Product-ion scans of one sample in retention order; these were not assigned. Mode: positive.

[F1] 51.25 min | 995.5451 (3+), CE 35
635.4263 12
653.3248 35
654.4849 20
842.9553 14
843.6725 49
961.0161 100
1032.6450 22
1033.7131 21
1114.7068 32
1167.2744 52
1300.6617 36
1301.6735 30
1976.9235 13
1996.6515 15

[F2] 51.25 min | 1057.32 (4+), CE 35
583.4420 27
827.5073 50
1003.7327 31
1013.1924 32
1132.6855 36
1182.5208 38
1926.8207 40
1945.7198 100
1950.5095 31
1973.7345 58
1977.1622 24
1985.2931 31
1993.5155 34
1996.9529 36

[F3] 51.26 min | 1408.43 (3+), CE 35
1504.6510 18
1920.5930 16
1950.1677 53
1950.8456 22
1953.8002 16
1956.8303 19
1966.5299 46
1979.6511 19
1981.1047 21
1991.7482 45
1994.2799 20
1994.9686 100
1997.4479 28
1999.1595 23

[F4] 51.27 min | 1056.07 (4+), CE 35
1925.4882 27
1927.6569 18
1940.0793 19
1953.1835 28
1958.1764 100
1960.8148 26
1970.0338 58
1971.8575 35
1974.7904 16
1989.0702 16
1989.8090 45
1990.6202 23
1993.8386 34
1997.2072 88

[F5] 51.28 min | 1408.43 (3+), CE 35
1495.6511 75
1504.5449 78
1875.0529 50
1900.0831 38
1925.2719 51
1937.9999 60
1948.8939 74
1962.0553 76
1968.3069 39
1969.9430 100
1976.2063 64
1983.7317 42
1984.8225 61
1999.8063 38

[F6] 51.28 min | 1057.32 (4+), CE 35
827.4178 21
1003.7952 21
1182.8473 34
1327.1351 18
1930.3236 18
1941.3376 69
1953.2897 34
1957.9130 17
1967.4584 61
1972.6573 26
1978.9293 18
1988.7667 100
1992.8785 20
1994.4617 41

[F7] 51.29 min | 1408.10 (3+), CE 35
1504.1136 14
1941.5624 10
1942.7639 10
1965.1300 17
1967.9221 21
1973.2395 9
1980.6838 32
1981.6383 9
1985.5603 54
1986.7719 100
1990.0178 33
1990.8074 10
1995.2269 34
1997.5948 9

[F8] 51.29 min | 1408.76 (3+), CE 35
1740.8802 38
1803.4982 100
1906.4254 42
1925.0950 47
1960.8275 99
1965.3136 42
1969.3995 34
1972.0363 53
1979.4630 37
1981.1589 52
1982.7882 57
1985.2743 53
1994.2870 41
1997.2372 73

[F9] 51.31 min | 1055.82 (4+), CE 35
1916.1306 19
1920.2760 24
1923.5658 26
1924.8527 21
1927.5631 54
1939.1096 40
1948.0824 100
1963.4553 20
1968.2594 17
1969.1176 19
1970.7101 20
1990.1969 24
1994.8367 16
1999.9021 24

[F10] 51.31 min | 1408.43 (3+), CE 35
1504.5743 14
1923.8168 17
1936.0297 20
1958.8088 19
1969.5934 33
1975.1633 40
1978.8743 15
1984.6326 100
1986.2477 20
1991.4579 18
1995.3806 35
1996.1169 23
1997.3761 15
1998.4559 17

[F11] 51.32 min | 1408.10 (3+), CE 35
1256.4030 9
1504.2966 15
1856.2034 9
1916.2362 11
1917.8668 15
1933.3992 57
1943.0963 30
1956.4337 11
1970.3616 18
1982.3171 12
1989.3922 15
1993.5397 15
1997.3723 100
1999.4163 48

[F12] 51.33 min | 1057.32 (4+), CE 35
583.4713 67
908.4900 37
1003.8577 100
1013.0410 38
1182.9309 39
1327.0601 74
1845.9265 40
1947.7345 67
1952.8422 44
1971.2247 68
1977.7289 45
1983.8148 71
1990.9359 42
1994.7272 42

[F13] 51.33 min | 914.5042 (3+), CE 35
653.4011 87
843.1174 100
864.9436 94
970.6463 37
1032.5922 64
1045.1144 72
1045.7551 37
1057.5793 92
1134.3406 36
1901.0012 19
1931.6754 49
1959.8138 32
1977.4021 37
1993.3607 46

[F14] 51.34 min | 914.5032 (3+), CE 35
653.3334 36
843.0223 66
864.8123 49
1032.4602 40
1045.0767 77
1057.5903 75
1134.1907 33
1927.8170 77
1950.1350 35
1962.3400 22
1980.3014 100
1988.3875 42
1993.7893 25
1995.0994 52

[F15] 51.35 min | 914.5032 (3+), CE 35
635.4768 15
653.3528 74
843.0820 87
864.8623 76
933.6203 11
970.6230 32
1032.6285 56
1045.1448 100
1057.5581 81
1058.5802 13
1134.2651 36
1614.9005 14
1952.7606 15
1978.6687 21

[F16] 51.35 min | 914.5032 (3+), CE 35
1911.6198 11
1916.6379 23
1929.9208 16
1956.3947 12
1957.9000 8
1963.8533 24
1966.0248 100
1976.3463 15
1983.1854 8
1984.2035 17
1987.0872 7
1989.1466 16
1994.7682 10
1995.6667 21

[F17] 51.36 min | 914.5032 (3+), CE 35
653.4045 91
843.0095 70
843.6504 34
865.0134 100
970.7497 35
1032.5891 54
1033.7310 19
1044.9500 47
1045.6373 67
1057.6058 81
1058.6084 33
1134.3088 42
1976.2457 22
1994.8978 19

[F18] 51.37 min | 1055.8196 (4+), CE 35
1869.6278 34
1875.5863 64
1899.5870 32
1930.7072 56
1944.6859 30
1949.9333 76
1950.7037 46
1959.1335 42
1975.6404 52
1978.4408 59
1979.6139 39
1992.0081 77
1994.9215 100
1996.2278 56

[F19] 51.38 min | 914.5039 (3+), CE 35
653.4271 60
842.9787 82
864.7365 57
970.5837 32
1032.6635 55
1045.0443 100
1057.5748 77
1134.1608 28
1959.5023 49
1962.1100 19
1964.5481 15
1974.8612 26
1985.8375 70
1995.8019 30

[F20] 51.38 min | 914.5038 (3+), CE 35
635.4481 14
653.4109 80
843.0695 75
864.9570 72
970.6006 28
1032.6287 58
1045.1746 100
1057.5508 82
1058.6991 12
1134.2894 37
1156.7148 12
1614.8544 15
1962.6298 11
1967.7566 12

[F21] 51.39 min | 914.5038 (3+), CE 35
1825.2076 12
1897.7585 18
1930.0223 15
1963.3610 14
1969.1429 20
1975.6713 29
1986.4379 33
1989.0363 56
1990.2678 64
1990.9690 20
1993.4802 15
1997.5564 100
1998.7253 24
1999.6266 14

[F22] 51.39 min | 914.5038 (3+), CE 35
635.4156 12
653.3944 78
654.4366 17
843.2120 100
865.0602 72
970.8552 27
1032.6582 49
1033.6952 19
1044.9504 37
1045.6187 63
1057.5762 79
1058.5731 23
1134.4639 46
1939.5924 24

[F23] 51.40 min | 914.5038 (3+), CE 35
653.3906 90
654.4693 38
843.3039 74
844.0797 24
865.3176 94
970.9190 46
1032.7235 45
1033.6445 38
1045.5261 100
1046.2692 44
1057.4872 55
1058.6766 65
1134.5049 41
1998.7512 28

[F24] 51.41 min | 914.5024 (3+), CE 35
653.4168 74
843.0209 88
864.7518 79
970.6194 24
1032.5975 40
1045.1465 100
1057.5801 92
1134.2100 39
1810.0828 18
1902.3245 28
1972.2423 18
1984.2990 18
1993.6721 65
1996.7247 51

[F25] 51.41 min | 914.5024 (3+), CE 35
1907.7903 26
1956.6498 21
1958.4631 20
1963.0823 13
1969.3256 25
1972.6058 37
1981.9110 43
1983.6571 14
1986.3982 15
1987.5377 18
1990.9091 100
1996.8678 14
1998.4622 15
1999.7858 22

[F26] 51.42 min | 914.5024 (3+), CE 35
653.3714 82
654.5225 21
842.9698 68
843.5775 50
865.0572 100
970.7890 35
1032.5964 60
1033.7651 20
1044.9680 65
1045.5955 63
1057.6205 90
1058.5764 36
1134.5610 31
1917.8265 20

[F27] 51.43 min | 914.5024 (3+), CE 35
653.3463 63
843.2676 56
843.9575 36
865.4271 77
970.9800 25
1032.5935 37
1033.6455 31
1046.1133 100
1057.6176 34
1058.6387 45
1134.9041 45
1934.0398 24
1959.1244 53
1986.5774 51

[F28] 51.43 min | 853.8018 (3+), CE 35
1874.7758 7
1888.2186 7
1929.7830 35
1973.0413 19
1974.7473 73
1975.7942 7
1978.8777 15
1980.5662 18
1985.3680 9
1987.1493 11
1989.6746 47
1991.0482 19
1992.3976 17
1997.3898 100

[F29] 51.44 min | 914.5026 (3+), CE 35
653.3489 55
654.4362 29
843.4709 51
844.1321 27
865.4083 67
1032.6810 22
1033.6910 35
1045.6484 100
1057.7446 34
1058.6808 32
1134.8890 31
1986.6526 20
1994.9320 38
1998.1761 22

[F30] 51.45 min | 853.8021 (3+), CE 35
1924.4773 18
1947.4293 40
1954.6478 20
1956.5887 81
1958.0653 71
1959.5785 49
1962.3165 47
1965.2252 39
1967.3038 39
1971.4818 22
1975.7208 94
1985.2848 22
1989.3175 100
1997.9216 57

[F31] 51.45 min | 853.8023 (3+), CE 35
598.3936 19
630.3983 38
819.0021 100
1259.7115 18
1877.7703 32
1918.7844 18
1934.2928 32
1940.8937 21
1964.8591 17
1972.7224 25
1975.3322 42
1989.8029 23
1993.4294 15
1999.5842 30

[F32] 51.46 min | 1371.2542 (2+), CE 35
1057.6187 64
1296.5842 30
1666.9244 38
1684.9679 63
1848.1964 17
1923.7830 30
1939.9945 20
1970.0056 15
1976.4978 50
1977.2203 15
1989.2423 100
1994.7864 15
1998.3004 22
1999.0720 28

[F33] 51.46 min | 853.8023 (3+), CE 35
1849.8196 31
1898.9381 100
1944.2463 26
1946.0858 25
1946.8748 27
1947.7738 30
1959.1536 23
1960.9744 23
1972.5959 16
1981.8214 35
1984.1633 38
1994.4044 34
1995.6237 46
1998.4950 17

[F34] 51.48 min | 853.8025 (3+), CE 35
1823.7570 10
1870.4244 19
1877.7426 30
1881.7374 13
1886.9513 15
1937.4344 11
1964.4083 8
1974.5260 7
1982.8551 20
1986.3573 100
1989.2823 8
1996.7097 24
1999.2445 18
1999.8707 20

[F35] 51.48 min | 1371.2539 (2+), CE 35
653.4358 15
1057.5989 37
1666.9241 23
1684.8986 100
1874.4843 24
1941.1879 34
1943.6381 17
1958.9608 29
1972.4030 17
1974.8041 18
1983.5114 49
1984.5594 20
1987.2823 25
1995.7352 37

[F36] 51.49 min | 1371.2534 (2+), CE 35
1057.6365 20
1949.0276 48
1952.5973 100
1957.4965 20
1959.4379 23
1965.0536 66
1966.6345 27
1972.8461 24
1980.4677 27
1981.7775 26
1982.8258 76
1987.9318 32
1991.8368 33
1993.3959 43

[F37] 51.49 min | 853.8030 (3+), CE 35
598.3797 15
630.6138 26
818.8597 100
819.8362 10
1195.5613 10
1259.6371 23
1300.6306 10
1883.8273 10
1931.7853 10
1941.7482 9
1963.9753 10
1976.0818 21
1978.4929 9
1981.5380 12

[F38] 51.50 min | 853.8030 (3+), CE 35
1900.5448 8
1906.3459 16
1944.2108 10
1947.1409 8
1955.6996 15
1961.5436 10
1964.3654 16
1978.4576 9
1979.2404 10
1986.0883 52
1986.8250 8
1987.8146 8
1996.5696 29
1999.4598 100

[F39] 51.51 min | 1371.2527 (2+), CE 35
1057.4899 40
1684.9855 57
1856.0549 25
1930.8132 21
1954.2123 72
1965.1681 20
1970.5857 51
1973.7502 18
1974.6165 42
1976.3528 21
1977.3552 19
1981.9410 17
1983.1249 100
1997.5480 28

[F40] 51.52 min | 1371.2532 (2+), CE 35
653.4080 15
1057.6604 69
1585.8439 14
1666.8676 18
1684.8270 100
1906.9075 13
1916.6891 22
1952.0226 12
1970.2683 14
1978.7289 41
1982.6727 15
1986.3484 26
1995.1433 15
1998.8376 13

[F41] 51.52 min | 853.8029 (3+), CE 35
598.3702 15
630.4075 28
651.0109 6
818.8148 100
1195.6305 18
1259.7156 26
1300.5797 16
1864.0531 20
1956.0314 11
1966.2399 10
1969.9696 5
1982.5305 5
1988.1516 11
1999.1199 7

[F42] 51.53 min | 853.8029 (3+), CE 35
1958.3344 26
1959.0681 17
1961.5858 28
1964.0525 37
1965.5743 10
1969.0852 16
1973.8441 100
1979.4866 32
1985.0837 14
1986.9241 11
1988.5306 94
1994.1663 35
1998.3346 10
1999.7367 25

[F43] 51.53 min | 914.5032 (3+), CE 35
1908.4493 61
1924.4285 65
1929.8732 26
1947.7177 26
1950.1471 78
1952.2709 98
1953.6990 30
1959.9319 46
1975.0242 56
1975.9176 45
1981.2531 33
1985.6432 100
1990.5931 25
1996.8375 61

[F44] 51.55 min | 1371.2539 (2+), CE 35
653.4409 12
1057.5454 26
1156.6223 7
1296.6395 7
1585.7040 9
1666.9381 11
1684.8862 51
1942.8269 100
1958.5560 8
1961.8829 12
1964.9613 12
1992.2180 70
1997.9598 9
1999.4515 24

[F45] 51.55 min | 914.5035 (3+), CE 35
1863.5074 8
1919.2726 24
1920.8322 6
1925.5668 5
1958.8063 11
1965.6971 5
1968.8259 5
1977.6716 5
1981.9218 13
1984.7379 100
1987.0834 15
1987.8414 26
1994.0914 8
1999.8243 17

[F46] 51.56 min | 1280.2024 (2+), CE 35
1911.9166 20
1923.5619 43
1931.8712 100
1937.5663 16
1939.4603 23
1946.9100 89
1957.2346 27
1964.3645 15
1966.1776 22
1970.4596 19
1985.2032 11
1995.3524 90
1997.0905 20
1998.1208 31

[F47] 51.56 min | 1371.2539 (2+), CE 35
1831.0555 31
1848.2644 100
1893.2692 44
1940.5043 38
1946.3590 30
1948.3556 60
1954.7372 28
1963.5896 36
1987.6832 29
1989.8152 82
1991.7128 29
1992.6995 54
1993.7419 35
1998.6014 81

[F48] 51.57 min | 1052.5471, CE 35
326.3277 3
471.2723 4
491.3340 17
562.2754 6
570.3726 12
735.3847 100
788.3942 10
806.4869 33
887.4821 57
1034.5977 4

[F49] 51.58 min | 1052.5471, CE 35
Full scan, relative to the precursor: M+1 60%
491.3747 19
562.3632 5
570.3867 11
735.3793 100
788.4475 12
806.4066 32
887.5045 53
1034.5540 5

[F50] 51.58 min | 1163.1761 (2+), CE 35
898.8363 30
1048.2933 97
1094.7996 28
1104.8741 100
1151.7537 64
1231.6477 28
1264.8909 22
1427.6388 30
1460.9310 58
1461.9766 30
1589.9860 24
1885.0448 33
1961.7755 28
1996.2572 47

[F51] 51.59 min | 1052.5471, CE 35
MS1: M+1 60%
326.1474 3
471.2247 3
491.2857 20
492.4023 4
562.3701 7
570.2860 10
735.4154 100
736.4396 28
788.4499 12
806.4441 28
807.4384 10
887.4993 50
888.4451 18
1034.5210 6

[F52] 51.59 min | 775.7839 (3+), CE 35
699.1765 12
736.8338 94
737.7571 8
943.1857 24
1048.2695 100
1104.7433 48
1959.1892 10
1962.2277 15
1963.4397 4
1967.9220 5
1971.0829 7
1980.0836 11
1986.1478 6
1992.4423 14

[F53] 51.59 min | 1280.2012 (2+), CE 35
1227.6013 42
1259.6880 100
1300.7819 60
1917.1671 21
1923.5531 16
1942.7379 19
1957.0090 78
1957.6732 38
1965.7629 20
1971.6530 19
1976.2878 78
1995.2272 21
1998.9457 79
1999.8698 30

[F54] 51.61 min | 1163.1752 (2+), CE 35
865.3951 26
898.6683 24
1048.2490 100
1094.7249 26
1104.8071 98
1151.7684 60
1231.6403 23
1264.8083 25
1460.9933 63
1462.0839 23
1583.9425 23
1590.0221 23
1885.1813 24
1951.9213 53

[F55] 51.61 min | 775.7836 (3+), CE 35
576.5379 4
699.1364 9
736.8911 100
738.2270 4
943.1448 17
1048.1912 92
1104.7257 52
1904.7548 9
1943.6804 11
1947.6263 3
1970.4333 3
1978.0754 3
1981.7821 7
1990.5814 6

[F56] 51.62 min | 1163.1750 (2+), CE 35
865.3679 33
898.6847 40
1048.0986 100
1061.5476 27
1094.7163 38
1104.5948 86
1151.9197 84
1264.9150 39
1427.7618 29
1461.0887 87
1583.9615 44
1590.0538 27
1885.1569 54
1940.9960 30

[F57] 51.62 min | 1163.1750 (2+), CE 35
865.4633 27
898.6445 29
1048.3403 89
1094.7549 26
1104.8801 100
1105.7015 21
1151.7932 64
1152.7787 30
1264.8063 25
1460.9586 63
1461.9225 32
1583.9572 26
1886.0540 26
1974.7550 46

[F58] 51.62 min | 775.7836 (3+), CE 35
736.7047 100
943.0168 31
1048.1121 92
1104.6365 23
1930.4026 27
1945.3439 38
1948.3879 30
1961.6136 31
1972.5751 24
1979.3458 20
1980.0321 71
1991.1422 26
1994.9081 44
1995.7433 19

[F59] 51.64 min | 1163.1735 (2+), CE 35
865.4259 31
898.6608 29
1048.2816 79
1061.5603 17
1094.7683 34
1104.8356 100
1151.7844 54
1231.7058 23
1264.8678 24
1427.6938 26
1460.9974 58
1461.9397 24
1583.9729 30
1885.1838 36

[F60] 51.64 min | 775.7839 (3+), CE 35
661.4216 3
699.0398 8
727.4240 3
736.8564 100
738.3666 4
943.1507 23
1048.2019 90
1104.7273 41
1941.6659 5
1958.7474 6
1982.5270 6
1988.5491 16
1997.2115 12
1998.7548 4

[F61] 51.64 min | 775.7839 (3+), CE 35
736.7531 60
943.1137 11
1048.0679 53
1104.6184 23
1965.8220 10
1972.9237 12
1974.2322 11
1974.8776 14
1988.5167 7
1989.5872 5
1993.1283 7
1994.7833 100
1997.8636 8
1998.5360 6

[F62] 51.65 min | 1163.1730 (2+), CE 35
865.5410 34
898.7565 30
1048.0786 87
1061.4629 28
1094.7319 36
1104.5894 100
1151.8354 85
1264.9323 35
1427.6407 34
1460.9758 91
1583.8733 38
1589.9851 25
1885.1184 47
1996.1609 49

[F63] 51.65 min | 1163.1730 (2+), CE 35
865.3060 25
898.6500 30
1048.0887 40
1048.7163 55
1061.4998 19
1104.9707 100
1151.8285 53
1152.7898 21
1427.7168 26
1460.9554 48
1461.9353 37
1583.9637 21
1885.1090 24
1987.6638 43

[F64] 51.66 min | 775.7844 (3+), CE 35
576.4456 5
699.0065 9
736.7042 100
737.5599 7
943.0478 24
1048.1031 88
1048.8921 7
1104.6902 40
1840.4739 10
1900.8000 7
1944.6635 11
1957.9669 6
1980.7286 8
1988.2781 10

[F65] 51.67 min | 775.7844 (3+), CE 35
661.4173 3
699.1025 11
727.5922 3
736.9501 100
738.9500 4
943.2016 22
1048.3483 82
1104.8572 36
1174.5756 5
1921.5104 3
1959.9989 5
1971.4379 5
1972.5929 3
1993.7081 7

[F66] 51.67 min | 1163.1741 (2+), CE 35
898.6559 29
1048.0261 30
1048.6411 53
1094.7632 29
1104.8918 100
1151.7593 58
1231.6646 23
1264.8087 22
1427.6879 22
1460.9491 55
1462.0029 28
1885.0419 30
1886.1024 22
1946.8392 27

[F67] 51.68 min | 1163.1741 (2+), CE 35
898.7159 44
1048.0912 100
1061.5750 30
1094.7535 39
1104.6321 99
1151.8018 92
1231.6462 34
1264.8899 40
1427.6775 37
1460.9536 97
1584.0221 34
1590.1602 27
1885.0743 52
1930.8953 28

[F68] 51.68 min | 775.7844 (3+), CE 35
699.3259 12
737.0195 100
738.1219 5
942.9877 6
943.6946 12
1048.0670 26
1048.7139 57
1104.9500 36
1105.7831 6
1999.2064 6

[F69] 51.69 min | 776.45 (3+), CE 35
699.3234 12
736.4118 6
737.0223 100
792.6862 4
943.3157 25
1048.0592 51
1048.6719 45
1104.6516 23
1105.2544 21
1901.1731 4
1938.4335 6
1981.5911 6
1982.5333 7
1988.6262 8

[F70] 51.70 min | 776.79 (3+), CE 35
699.2991 9
727.6566 3
736.4745 7
737.0798 100
738.7844 4
941.5388 4
943.3456 20
1048.0934 29
1048.7859 51
1105.0630 38
1892.6730 3
1975.4034 4
1978.9874 4

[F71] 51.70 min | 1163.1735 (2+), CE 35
865.5961 19
1048.7695 100
1095.8181 25
1105.0942 79
1105.7334 48
1151.8131 27
1152.7942 43
1231.5073 19
1232.6765 19
1460.9539 30
1462.0157 48
1462.9717 20
1584.8380 26
1886.0199 35

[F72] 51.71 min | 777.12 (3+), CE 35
699.6024 10
728.0462 6
731.4380 3
736.6303 4
737.3351 100
943.4094 10
944.1260 10
1048.4996 33
1049.2186 46
1105.4189 39
1973.9299 3
1981.2074 4
1982.9529 4
1994.5422 4

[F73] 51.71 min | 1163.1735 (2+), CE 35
898.5823 13
1049.0552 40
1049.6835 48
1095.8387 14
1096.8016 14
1105.9785 100
1106.7638 14
1152.7759 25
1153.7642 24
1461.9861 22
1462.9630 39
1463.9745 17
1887.1632 19
1888.1378 18

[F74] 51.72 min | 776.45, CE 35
661.6826 3
699.2276 6
727.6723 4
736.9035 100
737.8754 6

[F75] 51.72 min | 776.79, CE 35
699.2844 9
727.6539 3
737.0532 100

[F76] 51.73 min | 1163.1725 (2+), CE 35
865.5112 20
866.4948 22
898.8234 23
1048.7747 100
1105.0906 79
1105.8247 41
1151.8115 35
1152.8008 45
1428.6885 21
1460.9813 28
1462.0409 64
1584.9594 22
1590.9272 19
1886.2567 18

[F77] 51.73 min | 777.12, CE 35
699.6474 11
727.9092 4
737.3024 100
738.3773 5

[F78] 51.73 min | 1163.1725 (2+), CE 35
1049.0051 57
1049.6406 39
1095.7639 24
1096.9333 20
1105.8427 100
1151.7766 21
1152.7615 29
1153.7711 20
1266.0371 16
1429.7200 16
1461.9070 25
1462.9875 29
1586.0449 24
1887.0164 26

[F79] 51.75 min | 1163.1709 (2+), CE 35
1048.5691 88
1049.2991 50
1094.8248 29
1095.9021 37
1105.0845 64
1105.7244 100
1151.7153 45
1152.7883 70
1428.6720 26
1460.9114 39
1462.0470 71
1463.1233 30
1584.9609 36
1886.1927 37

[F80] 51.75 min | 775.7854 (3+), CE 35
699.6390 14
736.7382 9
737.3562 100
943.7631 22
1048.5388 33
1049.1691 58
1105.5627 47
1941.9974 5
1981.9866 5
1985.1702 5
1992.2234 5
1996.7897 7
1997.8885 6
1998.8693 9

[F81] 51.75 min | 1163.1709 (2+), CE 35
1048.9556 69
1049.7203 79
1095.7034 22
1096.8984 24
1105.5728 53
1106.1829 100
1152.7664 40
1153.7823 29
1461.9802 34
1462.9996 55
1463.9899 23
1585.8888 21
1888.0944 30
1995.6283 21

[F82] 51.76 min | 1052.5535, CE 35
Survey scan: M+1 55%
491.3406 15
562.2549 5
570.4141 9
735.4151 100
788.4847 9
806.4785 26
869.5006 3
887.4529 46
1034.4323 5

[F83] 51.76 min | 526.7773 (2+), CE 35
166.0748 7
247.0846 7
318.1292 10
430.3046 5
444.2089 19
491.3432 60
534.3378 3
562.2698 59
638.3368 3
735.4302 25
788.4672 27
806.5284 6
887.4358 100

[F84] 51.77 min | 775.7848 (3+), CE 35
737.8430 100
944.8035 24
1049.7344 93
1106.1552 27
1885.5896 13
1944.8909 48
1954.2019 13
1976.2122 21
1977.0314 16
1987.3719 16
1988.3485 14
1994.5829 13
1996.1306 44
1999.7174 14

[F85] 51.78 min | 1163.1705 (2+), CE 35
899.7311 16
1049.5471 73
1050.3762 14
1095.8169 14
1105.6323 16
1106.3691 100
1152.7427 20
1153.7556 25
1429.8302 14
1461.9547 16
1463.0100 32
1463.9747 20
1586.9176 15
1888.1600 23

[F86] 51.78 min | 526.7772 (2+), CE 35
165.9920 7
247.0304 5
265.1960 4
318.1418 10
444.2091 20
491.2651 60
562.3005 70
735.4748 27
788.3519 26
806.4732 4
887.4459 100

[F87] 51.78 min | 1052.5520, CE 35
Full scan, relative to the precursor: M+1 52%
491.2477 17
492.3594 5
562.3374 5
570.3102 10
571.3147 5
735.4120 100
736.4280 36
788.4373 13
789.4244 5
806.4086 25
807.5068 13
887.4838 46
888.4532 23
1034.5073 4

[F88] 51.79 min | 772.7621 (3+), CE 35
1859.0177 67
1930.3528 58
1959.7721 85
1962.8834 44
1965.6302 48
1975.3243 68
1982.0139 63
1983.2980 35
1985.5709 63
1986.8054 55
1990.5880 52
1993.9462 74
1995.2141 95
1998.7996 100

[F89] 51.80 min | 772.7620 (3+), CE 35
1815.7709 34
1890.4227 33
1944.4935 37
1962.5634 62
1963.2937 76
1965.1354 100
1971.3152 55
1976.5775 89
1982.8094 44
1987.4133 35
1989.9340 32
1991.8542 45
1997.4103 58
1998.6786 34

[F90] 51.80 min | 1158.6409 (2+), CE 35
1924.4523 16
1927.7821 12
1935.3663 12
1949.3298 10
1952.5546 12
1961.7371 15
1963.9332 27
1967.4833 11
1980.2972 100
1985.9225 22
1991.2136 39
1992.5012 37
1999.2323 34
1999.8499 17

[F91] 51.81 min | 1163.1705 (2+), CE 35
899.7312 18
1049.0941 23
1049.7626 100
1096.9075 21
1105.7283 38
1106.3752 99
1152.7671 26
1153.7759 40
1266.9479 21
1461.9969 23
1463.0215 33
1463.9889 30
1586.9237 19
1888.1210 30

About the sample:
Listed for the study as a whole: food metagenome, blank sample
Instrument: LTQ-FT (Thermo Fisher Scientific)
This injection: organism: food metagenome; food: Yogurt
Study: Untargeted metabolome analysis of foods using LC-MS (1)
